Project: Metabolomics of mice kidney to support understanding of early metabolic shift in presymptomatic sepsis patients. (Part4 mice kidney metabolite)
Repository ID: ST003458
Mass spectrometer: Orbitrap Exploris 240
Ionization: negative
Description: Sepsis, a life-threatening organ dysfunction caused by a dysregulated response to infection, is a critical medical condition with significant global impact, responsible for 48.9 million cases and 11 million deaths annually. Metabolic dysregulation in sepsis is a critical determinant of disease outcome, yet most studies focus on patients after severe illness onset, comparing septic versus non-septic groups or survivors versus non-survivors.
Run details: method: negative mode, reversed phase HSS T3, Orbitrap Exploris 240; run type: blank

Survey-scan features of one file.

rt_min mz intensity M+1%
9.19 306.908 2.6e4 -
9.21 153.900 5.0e4 -
9.21 222.901 4.6e4 -
9.21 172.909 3.2e4 -
9.22 141.913 4.9e4 -
9.22 398.887 4.8e4 -
9.22 474.192 4.0e4 -
9.22 365.884 3.8e4 -
9.22 550.800 3.4e4 -
9.22 544.819 3.4e4 -
9.23 290.890 3.2e4 -
9.23 344.864 2.9e4 -
9.24 597.790 3.3e4 -
9.24 146.927 2.1e4 -
9.25 130.940 3.8e4 -
9.25 309.174 2.5e4 -
9.26 520.161 8.7e4 -
9.26 510.133 8.5e4 -
9.26 436.045 7.6e4 -
9.26 430.130 7.3e4 -
9.26 434.049 7.0e4 -
9.26 423.075 6.4e4 -
9.26 462.878 6.1e4 -
9.26 699.962 5.3e4 -
9.26 396.076 5.0e4 -
9.26 294.869 4.2e4 -
9.26 117.929 4.0e4 -
9.26 461.159 3.2e4 -
9.26 297.925 3.1e4 -
9.26 622.707 3.1e4 -
9.27 480.103 8.7e4 -
9.27 373.203 7.3e4 -
9.27 431.107 6.6e4 -
9.27 470.074 6.4e4 -
9.27 304.915 5.3e4 -
9.27 520.910 4.5e4 -
9.27 369.877 3.6e4 -
9.27 688.752 3.6e4 -
9.27 289.895 3.3e4 -
9.27 98.907 3.1e4 -
9.27 678.795 2.8e4 -
9.27 383.189 2.5e4 -
9.28 128.878 5.7e4 -
9.28 210.884 4.2e4 -
9.28 463.890 3.2e4 -
9.29 302.874 4.3e4 -
9.29 624.755 3.3e4 -
9.29 793.690 3.2e4 -
9.30 250.145 6.9e4 -
9.30 594.838 4.0e4 -
9.30 460.856 2.9e4 -
9.30 175.924 2.9e4 -
9.30 228.898 2.6e4 -
9.31 371.291 6.8e4 -
9.31 175.962 5.0e4 -
9.31 75.009 3.6e4 -
9.31 262.858 3.5e4 -
9.31 210.916 3.3e4 -
9.31 266.896 3.1e4 -
9.31 216.870 2.3e4 -
9.33 476.831 4.7e4 -
9.33 190.888 3.9e4 -
9.33 660.710 3.8e4 -
9.33 187.861 3.5e4 -
9.33 464.803 3.0e4 -
9.33 604.793 2.5e4 -
9.34 254.891 3.7e4 -
9.34 561.865 3.4e4 -
9.34 306.909 2.8e4 -
9.35 471.837 4.5e4 -
9.35 524.776 2.7e4 -
9.35 160.893 2.4e4 -
9.35 446.832 2.4e4 -
9.35 200.852 2.1e4 -
9.36 554.720 3.6e4 -
9.36 164.836 3.6e4 -
9.36 588.898 3.4e4 -
9.36 101.981 3.2e4 -
9.36 195.874 3.0e4 -
9.36 189.858 2.9e4 -
9.36 187.873 2.5e4 -
9.37 121.923 4.4e4 -
9.38 304.909 6.5e4 -
9.38 130.984 3.7e4 -
9.38 182.902 3.3e4 -
9.38 172.909 3.2e4 -
9.38 464.880 2.9e4 -
9.38 379.156 2.9e4 -
9.39 292.883 3.9e4 -
9.39 319.890 3.0e4 -
9.39 181.907 2.7e4 -
9.39 126.905 2.6e4 -
9.40 361.167 6.4e4 -
9.40 492.195 5.1e4 -
9.40 425.110 3.9e4 -
9.40 349.903 3.0e4 -
9.40 218.868 2.9e4 -
9.40 212.882 2.8e4 -
9.41 529.147 8.4e4 -
9.41 539.102 6.7e4 -
9.41 607.090 5.8e4 -
9.41 591.117 4.6e4 -
9.41 455.142 3.9e4 -
9.41 292.869 3.9e4 -
9.41 256.868 3.7e4 -
9.41 141.936 3.2e4 -
9.41 597.134 3.1e4 -
9.42 471.115 9.4e4 -
9.42 410.162 8.2e4 -
9.42 675.078 4.9e4 -
9.42 171.879 4.4e4 -
9.42 586.818 4.1e4 -
9.42 479.118 4.0e4 -
9.42 209.919 4.0e4 -
9.42 199.805 3.6e4 -
9.42 187.097 3.3e4 -
9.42 248.922 3.1e4 -
9.42 523.130 3.1e4 -
9.42 402.164 2.9e4 -
9.42 289.895 2.8e4 -
9.42 396.877 2.6e4 -
9.42 280.869 2.3e4 -
9.44 482.166 6.6e4 -
9.44 502.134 4.7e4 -
9.44 500.784 3.7e4 -
9.44 232.840 3.6e4 -
9.44 157.863 3.4e4 -
9.44 657.717 3.1e4 -
9.45 657.749 4.0e4 -
9.45 610.810 3.7e4 -
9.45 159.947 3.6e4 -
9.45 484.163 3.6e4 -
9.45 305.860 2.6e4 -
9.45 384.874 2.6e4 -
9.46 212.921 4.4e4 -
9.46 688.752 4.1e4 -
9.46 468.816 3.2e4 -
9.46 168.989 2.5e4 -
9.47 417.849 2.5e4 -
9.48 215.922 4.1e4 -
9.48 136.905 2.8e4 -
9.48 181.862 2.4e4 -
9.49 89.941 3.3e4 -
9.49 294.841 2.1e4 -
9.50 257.920 3.6e4 -
9.50 98.907 3.1e4 -
9.50 624.804 3.0e4 -
9.50 237.824 2.8e4 -
9.50 334.907 2.7e4 -
9.50 525.772 2.7e4 -
9.50 455.786 2.6e4 -
9.50 129.940 2.6e4 -
9.51 322.889 4.8e4 -
9.51 201.957 3.9e4 -
9.51 202.867 3.6e4 -
9.51 301.815 3.2e4 -
9.52 251.938 3.2e4 -
9.52 624.754 2.4e4 -
9.53 462.805 5.1e4 -
9.53 678.796 4.0e4 -
9.53 591.987 3.5e4 -
9.54 666.060 6.5e4 -
9.54 305.870 4.5e4 -
9.54 588.898 3.5e4 -
9.54 242.839 2.3e4 -
9.56 661.384 7.6e4 -
9.56 793.691 3.9e4 -
9.56 524.775 3.4e4 -
9.56 544.819 2.7e4 -
9.57 117.929 4.7e4 -
9.57 144.910 4.5e4 -
9.57 622.760 3.8e4 -
9.57 594.838 2.7e4 -
9.57 216.883 2.2e4 -
9.58 365.884 3.9e4 -
9.58 573.788 3.5e4 -
9.59 705.411 3.4e4 -
9.59 174.961 2.4e4 -
9.60 153.869 4.3e4 -
9.60 190.923 3.1e4 -
9.60 261.881 2.7e4 -
9.60 136.906 2.4e4 -
9.60 672.780 2.3e4 -
9.61 298.857 6.2e4 -
9.61 140.919 5.1e4 -
9.61 237.824 4.9e4 -
9.61 398.140 4.3e4 -
9.61 102.938 4.1e4 -
9.61 128.950 3.7e4 -
9.61 500.784 3.7e4 -
9.61 181.862 3.1e4 -
9.61 191.946 3.1e4 -
9.61 254.891 2.8e4 -
9.61 557.871 2.7e4 -
9.61 200.852 2.5e4 -
9.62 463.890 3.9e4 -
9.62 342.825 3.4e4 -
9.62 287.939 3.3e4 -
9.62 307.893 3.2e4 -
9.62 203.074 3.1e4 -
